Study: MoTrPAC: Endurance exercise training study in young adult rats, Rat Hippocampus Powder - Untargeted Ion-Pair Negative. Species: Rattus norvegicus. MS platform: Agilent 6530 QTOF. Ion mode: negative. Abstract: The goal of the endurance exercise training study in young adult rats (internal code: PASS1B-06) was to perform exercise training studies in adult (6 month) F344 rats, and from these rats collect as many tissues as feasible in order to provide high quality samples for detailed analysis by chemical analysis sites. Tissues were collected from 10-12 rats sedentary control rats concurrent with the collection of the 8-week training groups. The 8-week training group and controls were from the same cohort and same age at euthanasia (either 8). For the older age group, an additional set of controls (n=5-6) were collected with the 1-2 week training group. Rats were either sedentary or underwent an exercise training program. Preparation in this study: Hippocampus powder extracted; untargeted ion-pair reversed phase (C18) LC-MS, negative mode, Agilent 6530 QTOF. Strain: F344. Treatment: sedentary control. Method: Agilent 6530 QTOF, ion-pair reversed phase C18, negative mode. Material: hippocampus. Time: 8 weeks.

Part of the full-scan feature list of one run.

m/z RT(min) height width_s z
470.261 14.15 1.3e4 14 -
124.981 14.20 8.3e3 19 -
146.962 14.24 1.0e4 19 -
326.183 14.25 1.0e4 17 -
654.399 14.25 5.5e3 7 -
470.247 14.32 1.3e4 17 1
265.140 14.37 8.4e4 6 1
529.336 14.37 4.3e4 6 1
350.114 14.37 1.2e4 6 -
520.064 14.37 6.3e3 6 -
605.039 14.37 6.0e3 6 -
690.013 14.37 5.0e3 7 -
774.990 14.37 4.7e3 6 -
435.092 14.39 6.3e3 7 -
297.144 14.42 3.3e4 8 1
382.119 14.42 6.6e3 7 1
561.342 14.44 1.3e4 9 1
637.045 14.44 5.5e3 9 1
552.072 14.45 5.5e3 9 1
808.573 14.47 5.0e3 11 1
980.016 14.54 1.4e4 20 -
736.056 14.60 6.3e3 12 1
481.300 14.60 6.3e3 7 1
311.169 14.64 9.3e4 11 1
575.374 14.64 2.9e4 11 1
808.598 14.64 7.5e3 20 1
821.034 14.64 5.5e3 10 -
301.166 14.65 9.1e3 6 -
481.124 14.65 9.0e3 11 1
566.101 14.65 8.0e3 11 1
361.187 14.65 6.4e3 6 1
396.146 14.67 1.7e4 11 1
421.227 14.67 1.3e4 5 1
651.079 14.67 8.1e3 11 1
393.172 14.67 6.1e3 10 1
645.326 14.67 4.6e3 8 1
481.258 14.70 5.1e3 5 1
643.289 14.72 1.2e4 6 1
619.289 14.74 2.0e5 7 1
704.267 14.74 3.2e4 7 1
701.292 14.74 1.3e4 7 1
874.222 14.74 7.9e3 7 1
959.199 14.74 7.1e3 6 1
1044.176 14.74 4.9e3 5 1
789.244 14.75 1.5e4 6 1
568.269 14.77 7.0e4 6 1
653.246 14.77 1.5e4 6 1
675.228 14.77 7.2e3 6 1
760.205 14.77 4.8e3 6 1
555.275 14.79 3.3e4 6 1
544.280 14.79 7.5e3 8 1
653.298 14.79 5.8e3 5 -
640.252 14.79 5.5e3 6 1
522.304 14.79 5.0e3 7 1
982.992 14.80 1.4e4 20 -
524.279 14.82 4.0e4 4 1
531.273 14.82 1.4e4 5 1
694.234 14.82 4.9e3 4 -
325.185 14.84 9.3e4 5 -
589.390 14.84 2.4e4 5 -
410.162 14.84 1.3e4 4 -
124.984 14.84 9.0e3 20 -
609.256 14.84 8.2e3 4 1
629.321 14.84 7.9e3 4 1
626.347 14.84 5.5e3 4 -
665.095 14.84 5.2e3 5 -
407.188 14.84 5.1e3 5 1
603.351 14.85 4.8e3 6 -
495.103 14.89 6.7e3 6 1
982.917 14.90 1.4e4 9 1
410.132 14.90 1.3e4 6 1
972.299 14.90 9.6e3 6 1
578.287 14.90 5.3e3 5 1
850.406 14.92 6.1e3 5 1
524.240 14.94 7.3e4 6 1
609.211 14.94 2.0e4 6 1
606.236 14.94 8.5e3 6 1
694.182 14.94 8.4e3 7 1
779.153 14.94 7.5e3 6 1
864.124 14.94 4.6e3 7 1
629.274 14.95 2.2e4 7 1
626.299 14.95 1.6e4 7 1
483.237 14.95 6.6e3 7 1
500.241 14.97 3.4e4 6 1
585.212 14.97 9.3e3 6 1
124.975 14.97 9.2e3 9 -
670.183 14.97 5.4e3 6 1
808.538 14.97 5.2e3 9 -
1052.257 14.97 5.1e3 6 1
605.276 14.99 5.4e4 5 1
602.301 14.99 3.5e4 5 1
718.364 14.99 1.5e4 5 -
571.247 14.99 1.4e4 5 -
690.246 14.99 7.4e3 5 1
775.218 14.99 4.6e3 5 1
581.321 15.04 6.2e3 7 1
339.200 15.05 3.6e4 8 1
603.404 15.05 6.4e3 11 1
496.313 15.05 4.7e3 15 1
597.305 15.07 1.6e4 7 1
